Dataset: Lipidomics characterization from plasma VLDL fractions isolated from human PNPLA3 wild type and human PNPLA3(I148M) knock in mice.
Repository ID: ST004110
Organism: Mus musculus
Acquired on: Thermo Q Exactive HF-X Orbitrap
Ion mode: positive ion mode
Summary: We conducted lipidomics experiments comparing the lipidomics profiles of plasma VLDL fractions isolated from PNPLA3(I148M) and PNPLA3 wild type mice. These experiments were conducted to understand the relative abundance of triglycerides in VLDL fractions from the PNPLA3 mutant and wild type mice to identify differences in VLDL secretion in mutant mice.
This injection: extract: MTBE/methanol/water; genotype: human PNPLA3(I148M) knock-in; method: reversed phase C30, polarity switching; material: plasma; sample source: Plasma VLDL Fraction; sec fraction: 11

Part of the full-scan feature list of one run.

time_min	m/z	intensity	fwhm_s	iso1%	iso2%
2.63	458.3477	1.1e5	13	-	-
2.69	293.2473	3.2e5	22	22	-
2.69	315.2294	2.2e5	12	-	-
2.70	266.2842	1.7e5	13	-	-
2.72	316.2634	1.1e5	10	-	-
2.73	275.2369	1.2e5	11	-	-
2.75	261.1307	3.8e5	4	-	-
2.75	305.1572	2.9e5	4	-	-
2.75	266.2226	1.4e5	6	-	-
2.75	223.9884	1.4e5	7	-	-
2.75	429.3190	1.2e5	4	-	-
2.75	455.4207	9.5e4	9	-	-
2.78	228.2322	3.6e5	10	16	-
2.78	243.0303	9.4e4	197	-	-
2.79	256.0868	3.4e5	4	-	-
2.79	201.0083	2.7e5	6	-	-
2.84	284.3310	2.5e5	10	-	-
2.88	307.2630	1.3e5	42	-	-
2.88	456.8846	9.9e4	194	-	-
2.93	503.4784	2.1e5	11	40	-
2.94	256.0868	3.7e5	4	-	-
2.94	305.1570	3.5e5	4	-	-
2.94	201.0084	2.9e5	4	-	-
2.94	327.2017	1.4e5	19	-	-
2.94	243.0195	1.2e5	6	-	-
2.94	280.0968	9.8e4	8	-	-
2.95	702.6226	9.7e4	6	-	-
2.97	286.3103	3.2e5	8	20	-
2.97	372.3473	9.6e4	14	-	-
3.03	619.4445	2.6e5	17	41	-
3.06	432.2807	3.1e5	4	-	-
3.06	203.1389	2.3e5	4	-	-
3.06	443.3346	2.3e5	4	-	-
3.06	476.3070	2.3e5	4	-	-
3.06	487.3611	1.8e5	4	-	-
3.06	211.1441	1.5e5	4	-	-
3.06	520.3332	1.3e5	23	-	-
3.06	214.0500	1.3e5	4	-	-
3.06	211.0925	1.3e5	11	-	-
3.06	227.0098	1.2e5	5	-	-
3.06	317.1569	1.2e5	20	-	-
3.06	230.1241	1.1e5	4	-	-
3.06	215.1388	1.1e5	17	-	-
3.06	238.1916	9.5e4	10	-	-
3.12	540.4109	9.5e4	41	-	-
3.13	242.2842	2.0e5	7	-	-
3.13	311.2555	1.9e5	39	-	-
3.16	312.3259	2.6e5	10	27	-
3.18	485.4679	1.1e5	12	-	-
3.22	441.9999	1.3e5	236	-	-
3.27	380.9470	1.2e5	259	-	-
3.27	306.3001	1.1e5	39	-	-
3.33	551.3814	3.4e5	10	30	-
3.34	652.4186	1.6e5	7	-	-
3.36	469.3138	3.6e5	11	23	-
3.36	256.0867	2.6e5	4	-	-
3.36	529.3526	1.4e5	10	-	-
3.36	243.0194	1.0e5	18	-	-
3.36	342.3002	9.5e4	129	-	-
3.37	376.2633	1.0e5	8	-	-
3.39	242.2477	1.1e5	10	-	-
3.40	290.0746	1.2e5	237	-	-
3.43	632.4740	1.4e5	8	-	-
3.44	297.2401	1.9e5	10	-	-
3.47	588.4477	3.2e5	9	38	-
3.53	256.0869	2.9e5	4	-	-
3.53	201.0084	2.6e5	4	-	-
3.53	298.2741	2.3e5	4	-	-
3.53	305.1570	2.3e5	4	-	-
3.53	370.3315	1.5e5	24	-	-
3.53	702.6228	1.4e5	5	-	-
3.53	429.3191	1.2e5	4	-	-
3.53	286.2376	9.7e4	12	-	-
3.53	540.4109	9.5e4	90	-	-
3.56	425.2874	2.0e5	47	-	-
3.56	420.3323	1.9e5	48	-	-
3.64	261.0658	2.7e5	4	-	-
3.64	637.3055	2.4e5	13	49	-
3.64	439.3416	1.8e5	9	-	-
3.65	352.2846	1.5e5	10	-	-
3.67	417.2974	2.7e5	10	24	-
3.68	395.3157	9.5e4	8	-	-
3.80	638.4301	1.7e5	18	-	-
4.11	256.0867	2.0e5	7	-	-
4.11	305.1570	1.9e5	4	-	-
4.11	429.3189	1.1e5	12	-	-
4.20	407.2556	1.5e5	9	-	-
4.20	299.2581	1.5e5	12	-	-
4.20	447.2483	1.4e5	11	-	-
4.20	556.1741	9.8e4	13	-	-
4.22	285.2980	3.6e5	169	-	-
4.22	425.2665	1.4e5	10	-	-
4.31	369.3840	1.0e5	12	-	-
4.32	554.1764	2.8e5	18	45	-
4.32	371.1013	1.9e5	20	29	-
4.35	368.4250	1.4e5	43	-	-
4.43	314.3416	2.8e5	8	24	-
4.53	400.3786	9.7e4	12	-	-
4.59	374.3630	1.5e5	12	-	-
4.72	270.3155	1.5e5	8	-	-
4.99	320.3158	1.2e5	10	-	-
5.01	303.2893	2.0e5	8	-	-
5.32	383.4441	3.9e5	77	-	-
5.60	431.3844	1.9e5	161	28	-
5.60	208.1696	1.3e5	12	-	-
5.82	608.4734	1.4e5	7	-	-
5.93	564.4471	1.4e5	6	-	-
6.02	520.4212	1.7e5	7	32	-
6.08	628.1953	3.5e5	14	57	44
6.09	339.2870	3.4e5	9	28	-
6.09	317.3050	9.7e4	9	-	-
6.11	476.3950	1.1e5	6	-	-
6.43	488.3945	1.1e5	13	-	-
6.52	368.4252	1.0e5	42	-	-
6.54	673.5296	2.0e5	64	-	-
6.54	228.0075	1.5e5	8	-	-
6.54	201.0084	1.2e5	4	-	-
6.60	258.1562	9.9e4	131	-	-
6.60	298.3105	9.6e4	19	-	-
6.60	227.1868	9.5e4	113	-	-
6.61	339.1390	1.1e5	110	-	-
6.64	398.3628	1.1e5	60	-	-
6.64	353.1549	1.0e5	28	-	-
6.66	689.5248	1.7e5	74	-	-
6.66	291.2534	1.0e5	102	-	-
6.67	408.3323	1.4e5	84	-	-
6.67	353.3245	1.0e5	78	-	-
6.69	776.5736	1.8e5	47	48	-
6.69	317.1568	1.1e5	44	-	-
6.69	231.1592	1.1e5	50	-	-
6.70	645.4985	1.9e5	55	-	-
6.71	585.4772	2.7e5	92	-	-
6.71	542.4268	1.1e5	130	-	-
6.71	279.1065	1.0e5	51	-	-
6.71	470.3510	1.0e5	66	-	-
6.73	384.3471	3.0e5	123	-	-
6.73	760.5784	2.1e5	70	-	-
6.74	203.1504	9.7e4	66	-	-
6.74	660.5168	9.4e4	48	-	-
6.76	688.5210	3.7e5	87	-	-
6.77	231.1201	1.2e5	28	-	-
6.79	732.5472	2.8e5	46	47	-
6.79	435.3222	1.2e5	26	-	-
6.79	761.5822	1.1e5	69	-	-
6.79	211.1692	9.7e4	141	-	-
6.80	541.4509	2.7e5	197	-	-
6.80	497.4243	2.5e5	107	-	-
6.80	601.4718	2.2e5	57	-	-
6.80	717.6124	1.7e5	83	-	-
6.80	279.1583	1.6e5	69	-	-
6.80	448.3377	1.1e5	51	-	-
6.80	803.5438	1.1e5	4	-	-
6.80	295.2242	9.7e4	11	-	-
6.82	513.4196	2.2e5	59	-	-
6.82	436.3417	2.0e5	27	38	-
6.82	479.3484	1.9e5	27	-	-
6.82	429.2402	1.6e5	13	-	-
6.82	834.6155	1.5e5	54	-	-
6.82	369.2978	1.5e5	43	-	-
6.82	496.3853	1.3e5	147	-	-
6.82	213.1709	1.0e5	9	-	-
6.82	345.1883	1.0e5	44	-	-
6.83	529.3257	1.1e5	29	-	-
6.83	450.3790	9.9e4	23	-	-
6.85	717.5562	1.6e5	62	-	-
6.85	309.2278	1.2e5	63	-	-
6.85	386.3265	1.0e5	78	-	-
6.86	453.3981	2.0e5	98	-	-
6.86	328.2846	1.3e5	87	-	-
6.86	227.1867	1.3e5	19	-	-
6.86	820.5994	1.1e5	42	-	-
6.86	406.3529	9.8e4	86	-	-
6.88	323.1826	1.1e5	60	-	-
6.88	287.1466	9.9e4	103	-	-
6.89	716.5519	3.3e5	80	-	-
6.89	790.5898	2.7e5	57	54	-
6.91	258.2791	1.2e5	11	-	-
6.91	572.4641	1.2e5	53	-	-
6.91	266.2227	1.1e5	34	-	-
6.92	459.3795	1.0e5	6	-	-
6.94	416.3735	1.1e5	5	-	-
6.94	231.1592	9.5e4	47	-	-
6.97	629.5032	2.5e5	198	-	-
6.97	381.3404	1.2e5	74	-	-
6.97	385.2925	1.1e5	43	-	-
6.97	475.3936	1.1e5	43	-	-
6.97	230.1394	1.0e5	15	-	-
6.97	378.3579	9.7e4	73	-	-
6.98	415.3031	1.4e5	49	-	-
6.98	339.3734	1.3e5	77	-	-
7.01	557.4457	2.3e5	265	-	-
7.01	421.3520	1.1e5	124	-	-
7.01	259.2057	1.1e5	8	-	-
7.01	301.1620	1.0e5	81	-	-
7.03	333.1524	1.0e5	13	-	-
7.04	804.6049	1.5e5	70	-	-
7.06	478.4105	1.4e5	132	-	-
7.06	392.3368	1.0e5	84	-	-
7.06	224.9660	9.4e4	14	-	-
7.07	464.3950	1.1e5	33	-	-
7.09	452.3583	1.5e5	86	-	-
7.09	528.4381	1.1e5	65	-	-
7.09	255.1450	1.1e5	25	-	-
7.10	209.1649	1.1e5	126	-	-
7.10	616.4904	9.7e4	69	-	-
7.13	216.1595	9.8e4	51	-	-
7.18	271.2267	1.9e5	171	-	-
7.18	327.2016	1.0e5	72	-	-
7.18	227.1006	9.5e4	18	-	-
7.19	665.5973	3.5e5	30	-	-
7.19	475.3936	1.1e5	52	-	-
7.19	224.0116	9.9e4	24	-	-
7.21	684.6126	2.2e5	80	40	-
7.21	701.6908	1.1e5	89	-	-
7.21	286.2376	9.5e4	63	-	-
7.22	336.3257	2.3e5	127	-	-
7.22	392.3733	1.9e5	8	-	-
7.22	270.1559	9.7e4	30	-	-
7.24	291.2722	1.0e5	35	-	-
7.27	430.3642	2.2e5	179	-	-
7.27	720.6529	1.1e5	41	-	-
7.27	290.2840	1.1e5	9	-	-
7.28	725.6876	3.0e5	45	-	-
7.28	760.6662	2.7e5	46	-	-
7.28	786.6858	1.2e5	69	-	-
7.28	409.3716	1.2e5	119	-	-
7.28	378.3579	1.0e5	19	-	-
7.30	787.6677	1.2e5	11	-	-
7.30	211.0925	1.0e5	62	-	-
7.30	297.2034	1.0e5	68	-	-
7.30	266.1475	9.8e4	103	-	-
7.30	370.3315	9.4e4	12	-	-
7.31	666.6015	1.7e5	32	-	-
7.32	716.6304	1.7e5	46	-	-
7.32	680.6388	1.7e5	39	-	-
7.32	875.7564	1.4e5	67	-	-
7.32	228.1456	9.7e4	49	-	-
7.34	353.3026	2.3e5	6	-	-
7.34	759.6735	1.9e5	68	-	-
7.36	769.7143	1.9e5	38	-	-
7.37	761.6921	1.8e5	44	-	-
7.37	707.1693	1.2e5	7	-	-
7.39	703.2150	3.7e5	8	72	28
7.39	311.2557	1.3e5	63	-	-
7.39	256.0869	1.2e5	29	-	-
7.39	739.7038	1.1e5	19	-	-
7.39	740.7009	1.0e5	38	-	-
7.39	708.1704	9.8e4	4	-	-
7.40	679.6355	3.3e5	94	-	-
7.40	409.3120	2.4e5	117	-	-
7.40	726.6919	1.8e5	26	-	-
7.44	266.1728	1.6e5	93	-	-
7.44	320.0358	1.1e5	147	-	-
7.46	517.2567	9.7e4	22	-	-
7.50	361.3274	1.0e5	10	-	-
7.55	719.6499	3.7e5	64	-	-
7.55	227.1006	1.3e5	185	-	-
7.55	876.7604	1.0e5	5	-	-
7.56	420.3682	1.8e5	123	-	-
7.56	283.2130	9.7e4	21	-	-
7.58	333.2397	1.0e5	6	-	-
7.59	726.6114	2.0e5	37	-	-
7.61	270.2427	2.0e5	143	-	-
7.61	256.2271	1.1e5	119	-	-
7.61	471.4240	1.0e5	12	-	-
7.64	740.7003	1.0e5	29	-	-
7.65	762.6932	9.7e4	14	-	-
7.65	215.1755	9.6e4	71	-	-
7.67	492.4031	1.9e5	21	-	-
7.67	706.6423	1.0e5	15	-	-
7.67	309.1306	9.8e4	24	-	-
7.70	470.4207	2.7e5	21	-	-
7.70	760.6972	1.3e5	13	-	-
7.71	231.1592	1.2e5	9	-	-
7.74	211.1693	1.0e5	53	-	-
7.74	834.6151	9.5e4	47	-	-
7.76	407.3341	1.3e5	180	-	-
7.77	224.9666	9.6e4	13	-	-
7.79	220.9346	1.1e5	55	-	-
7.80	294.9389	1.1e5	36	-	-
7.80	229.1046	9.5e4	47	-	-
7.84	419.3154	1.7e5	84	-	-
7.86	230.1394	1.1e5	25	-	-
7.89	441.2978	1.6e5	94	-	-
7.90	392.3368	1.0e5	19	-	-
7.92	328.2846	9.5e4	46	-	-
7.93	266.1475	9.6e4	45	-	-
7.96	337.1981	1.0e5	7	-	-
7.98	458.3393	9.7e4	34	-	-
7.99	455.2964	1.2e5	62	-	-
7.99	245.1721	1.1e5	68	-	-
8.02	689.5246	1.1e5	134	-	-
8.04	204.1238	9.6e4	27	-	-
8.05	216.1457	1.0e5	32	-	-
8.07	404.3315	1.3e5	73	-	-
8.07	510.4033	1.1e5	64	-	-
8.08	423.3450	2.4e5	147	-	-
8.09	348.0581	9.9e4	21	-	-
8.11	307.0315	9.4e4	41	-	-
8.12	479.3485	1.0e5	14	-	-
8.20	429.3186	1.2e5	14	-	-
8.20	675.6768	1.1e5	48	-	-
8.23	312.3258	2.2e5	6	-	-
8.23	355.3682	1.1e5	70	-	-
8.23	717.6139	1.1e5	21	-	-
8.23	512.3013	1.0e5	19	-	-
8.23	697.6574	9.7e4	13	-	-
8.24	226.0121	2.7e5	7	-	-
8.24	685.6230	1.7e5	9	-	-
8.24	224.0117	1.2e5	7	-	-
8.24	201.0083	1.1e5	7	-	-
8.24	381.3405	1.1e5	34	-	-
8.24	487.3607	1.0e5	32	-	-
8.26	256.0869	1.3e5	17	-	-
8.26	280.0968	1.2e5	16	-	-
8.26	271.1766	9.5e4	37	-	-
8.32	220.9346	9.9e4	7	-	-
8.35	517.2567	1.2e5	140	-	-
8.35	429.2405	1.0e5	10	-	-
8.36	223.0699	2.2e5	19	-	-
8.36	277.0693	1.7e5	39	-	-
8.36	225.0653	1.2e5	16	-	-
8.38	294.9388	1.3e5	9	-	-
8.39	751.6336	2.9e5	25	54	-
8.39	339.2140	9.7e4	129	-	-
8.40	731.6612	1.8e5	29	-	-
8.48	697.6579	9.5e4	17	-	-
8.51	675.6771	1.1e5	19	-	-
8.54	265.0908	9.9e4	46	-	-
8.55	361.3271	1.2e5	75	-	-
8.55	319.0336	9.6e4	61	-	-
8.57	781.1884	1.0e5	4	-	-
8.57	225.1961	9.9e4	220	-	-
8.57	355.3682	9.5e4	22	-	-
8.60	328.2846	9.8e4	122	-	-
8.63	709.6822	1.6e5	65	-	-
8.76	309.1674	1.1e5	246	-	-
8.76	432.2384	1.0e5	48	-	-
8.79	421.3518	1.3e5	47	-	-
8.80	313.1167	9.4e4	85	-	-
8.83	656.5098	1.0e5	12	-	-
8.83	256.1541	9.5e4	56	-	-
8.85	661.4658	9.8e4	10	-	-
8.95	404.3314	1.3e5	96	-	-
8.98	293.2698	9.4e4	43	-	-
8.99	211.0926	1.0e5	46	-	-
9.05	204.1174	1.1e5	210	-	-
9.11	215.1755	9.7e4	17	-	-
9.17	487.3608	1.0e5	97	-	-
9.19	313.1619	1.2e5	291	-	-
9.20	265.1775	9.6e4	37	-	-
9.25	263.1865	9.8e4	39	-	-
9.41	385.2926	9.4e4	31	-	-
9.42	516.4263	1.2e5	6	-	-
9.45	240.1705	9.7e4	27	-	-
9.47	295.2128	1.0e5	52	-	-
9.51	512.5041	1.5e5	56	-	-
9.57	320.0358	1.1e5	75	-	-
9.57	626.2161	1.1e5	17	-	-
9.57	323.2190	1.1e5	275	-	-
9.57	249.1463	1.0e5	59	-	-
9.57	339.2140	9.5e4	35	-	-
9.59	212.1758	1.0e5	25	-	-
9.61	786.6326	2.6e5	10	45	-
9.67	277.2019	9.5e4	22	-	-
9.69	378.3210	9.5e4	15	-	-
9.73	447.3453	1.6e5	53	-	-
9.75	546.4886	1.1e5	74	-	-
9.76	313.1168	1.1e5	70	-	-
9.76	265.0908	9.4e4	50	-	-
9.81	850.2517	2.7e5	8	84	82
9.82	769.6091	1.1e5	8	-	-
9.82	220.9347	1.1e5	187	-	-
9.85	378.3209	9.7e4	8	-	-
9.85	207.1492	9.5e4	26	-	-
9.98	229.1047	1.1e5	80	-	-
10.01	211.0927	9.6e4	30	-	-
10.03	227.1392	1.0e5	7	-	-
10.04	339.2139	9.9e4	31	-	-
10.07	786.6324	3.2e5	8	45	-
10.13	264.1810	1.1e5	14	-	-
10.15	675.6236	1.8e5	38	-	-
10.16	322.2528	3.6e5	4	-	-
10.16	226.0121	2.8e5	4	-	-
10.16	256.0869	1.9e5	14	-	-
10.18	432.2383	9.7e4	73	-	-
10.21	674.6201	3.6e5	36	-	-
10.21	639.5825	2.0e5	36	-	-
10.25	638.6281	3.1e5	33	-	-
10.25	203.1504	1.2e5	231	-	-
10.25	640.5861	1.1e5	32	-	-
10.25	550.5391	1.0e5	20	-	-
10.25	295.2127	9.9e4	25	-	-
10.26	716.6377	9.8e4	39	-	-
10.26	204.1343	9.6e4	100	-	-
10.28	211.0926	1.0e5	13	-	-
10.28	730.6530	9.8e4	20	-	-
10.32	409.3718	9.9e4	44	-	-
10.37	249.1464	1.0e5	44	-	-
10.37	725.6881	9.8e4	42	-	-
